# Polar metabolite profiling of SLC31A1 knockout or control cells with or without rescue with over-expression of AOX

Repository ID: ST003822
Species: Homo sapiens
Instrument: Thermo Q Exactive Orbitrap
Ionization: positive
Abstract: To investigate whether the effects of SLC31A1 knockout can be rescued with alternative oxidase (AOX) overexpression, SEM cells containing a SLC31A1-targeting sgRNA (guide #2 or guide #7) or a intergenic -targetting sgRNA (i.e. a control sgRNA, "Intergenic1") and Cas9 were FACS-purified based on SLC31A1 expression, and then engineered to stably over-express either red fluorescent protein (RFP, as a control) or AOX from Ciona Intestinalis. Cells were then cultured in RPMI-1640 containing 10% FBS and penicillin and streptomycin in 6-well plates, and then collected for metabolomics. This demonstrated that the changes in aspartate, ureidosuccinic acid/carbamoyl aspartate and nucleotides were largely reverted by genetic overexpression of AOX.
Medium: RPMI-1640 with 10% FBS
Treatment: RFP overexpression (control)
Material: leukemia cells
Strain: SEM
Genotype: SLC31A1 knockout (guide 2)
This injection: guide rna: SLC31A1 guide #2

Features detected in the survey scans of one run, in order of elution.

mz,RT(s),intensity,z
332.146,514,6.8e4,-
542.172,514,6.7e4,-
290.134,514,6.4e4,-
356.098,514,6.1e4,-
115.050,514,5.5e4,-
558.163,514,5.5e4,-
387.052,514,5.3e4,-
460.203,514,5.0e4,-
152.071,514,4.8e4,-
195.088,514,4.1e4,-
117.076,514,4.1e4,-
136.112,514,4.0e4,-
135.095,515,3.7e5,-
463.088,515,2.1e5,-
175.072,515,1.9e5,-
394.132,515,1.8e5,-
133.074,515,1.6e5,-
257.997,515,1.2e5,-
526.140,515,9.1e4,-
461.358,515,8.2e4,-
429.141,515,4.6e4,-
280.091,517,3.5e5,-
251.124,517,3.3e5,-
294.109,517,2.7e5,-
430.107,517,2.0e5,-
164.067,517,1.7e5,-
688.107,517,1.3e5,-
365.070,518,1.2e5,-
86.096,518,9.8e4,-
377.070,518,8.7e4,-
177.160,518,6.8e4,-
136.022,518,6.4e4,-
205.118,518,5.5e4,-
125.000,520,3.7e5,-
259.107,520,2.6e5,-
123.040,520,1.3e5,-
132.072,520,1.3e5,-
71.073,520,8.9e4,-
452.321,520,6.4e4,-
480.114,521,1.8e5,-
450.104,521,1.2e5,-
131.082,521,9.9e4,-
230.078,521,9.3e4,-
389.028,521,8.3e4,-
297.057,521,8.3e4,-
273.059,521,6.1e4,-
373.053,523,3.4e5,-
333.064,523,2.6e5,-
315.069,523,1.6e5,-
285.058,523,1.5e5,-
127.020,523,1.5e5,-
282.081,523,1.3e5,-
258.002,523,1.3e5,-
126.016,523,1.3e5,-
351.072,523,1.2e5,-
398.016,523,9.9e4,-
367.101,523,9.4e4,-
84.064,523,6.6e4,-
257.066,523,6.6e4,-
276.090,523,6.5e4,-
429.062,523,6.2e4,-
199.060,523,5.4e4,-
501.066,524,3.0e5,-
261.060,524,2.8e5,-
398.031,524,2.6e5,-
523.048,524,2.5e5,-
312.092,524,2.0e5,-
270.054,524,1.9e5,-
156.029,524,1.8e5,-
227.055,524,1.5e5,-
108.011,524,1.5e5,-
84.043,524,1.2e5,-
246.061,524,1.1e5,-
101.016,524,1.0e5,-
350.001,524,9.1e4,-
143.154,524,7.5e4,-
246.069,524,7.1e4,-
359.058,524,7.1e4,-
415.063,524,6.6e4,-
148.004,526,3.4e5,-
773.070,526,3.0e5,-
405.099,526,2.2e5,-
260.076,526,2.1e5,-
307.065,526,2.0e5,-
333.106,526,1.9e5,-
376.050,526,1.8e5,-
626.076,526,1.5e5,-
253.032,526,1.4e5,-
273.018,526,1.3e5,-
562.103,526,1.1e5,-
320.096,526,1.1e5,-
736.097,526,1.1e5,-
370.096,526,9.3e4,-
861.106,526,8.8e4,-
173.044,526,8.5e4,-
180.087,526,8.0e4,-
267.118,526,7.8e4,-
337.030,526,7.6e4,-
633.064,526,7.1e4,-
393.289,526,6.5e4,-
249.060,527,2.4e5,-
292.114,527,2.0e5,-
314.107,527,1.9e5,-
264.071,527,1.9e5,-
284.097,527,1.8e5,-
611.081,527,1.7e5,-
405.207,527,1.4e5,-
485.074,527,1.3e5,-
390.102,527,1.2e5,-
424.107,527,1.2e5,-
393.081,527,9.1e4,-
127.039,527,8.3e4,-
140.034,527,7.9e4,-
460.077,527,7.4e4,-
302.086,527,7.1e4,-
400.015,527,7.0e4,-
328.063,527,6.8e4,-
344.096,527,6.2e4,-
469.094,527,5.2e4,-
486.071,529,3.5e5,-
374.129,529,3.5e5,-
279.071,529,1.8e5,-
306.081,529,1.8e5,-
143.048,529,1.7e5,-
335.015,529,1.5e5,-
98.983,529,1.4e5,-
316.058,529,1.3e5,-
195.053,529,8.8e4,-
395.026,529,7.8e4,-
115.039,529,6.8e4,-
144.982,530,3.6e5,-
95.013,530,3.5e5,-
324.091,530,2.4e5,-
218.066,530,2.2e5,-
258.054,530,1.7e5,-
113.023,530,1.4e5,-
286.113,530,1.1e5,-
486.144,530,1.1e5,-
598.099,530,9.8e4,-
273.071,530,8.8e4,-
295.112,530,8.7e4,-
377.027,530,8.1e4,-
290.087,530,8.0e4,-
233.113,530,6.6e4,-
103.058,530,5.8e4,-
159.076,530,5.4e4,-
206.066,532,3.3e5,-
394.077,532,3.1e5,-
72.081,532,3.0e5,-
237.006,532,2.6e5,-
288.069,532,2.5e5,-
291.082,532,2.5e5,-
255.016,532,2.3e5,-
248.035,532,1.5e5,-
442.117,532,1.4e5,-
112.023,532,1.3e5,-
176.055,532,1.3e5,-
323.060,532,1.1e5,-
436.107,532,1.0e5,-
137.059,532,9.6e4,-
234.061,532,8.7e4,-
305.049,532,7.5e4,-
406.097,532,6.0e4,-
127.050,532,5.9e4,-
92.016,533,2.8e5,-
98.984,533,2.5e5,-
97.026,533,2.5e5,-
276.998,533,2.0e5,-
531.092,533,1.6e5,-
430.063,533,1.5e5,-
87.016,533,1.4e5,-
128.034,533,1.4e5,-
584.066,533,1.4e5,-
373.036,533,1.3e5,-
159.029,533,1.2e5,-
413.037,533,1.1e5,-
277.074,533,1.1e5,-
310.039,533,9.9e4,-
385.073,533,8.6e4,-
205.082,533,7.9e4,-
508.053,533,6.4e4,-
266.106,533,6.1e4,-
416.138,533,6.0e4,-
375.039,535,2.7e5,-
743.085,535,1.1e5,-
470.075,535,9.6e4,-
229.118,535,8.7e4,-
391.017,535,8.6e4,-
366.101,535,8.2e4,-
119.035,535,7.4e4,-
365.081,535,7.2e4,-
183.029,535,6.6e4,-
377.070,535,6.1e4,-
130.044,536,2.6e5,-
370.051,536,2.4e5,-
329.144,536,1.9e5,-
85.052,536,1.3e5,-
435.018,536,1.2e5,-
350.107,536,1.2e5,-
346.112,536,7.4e4,-
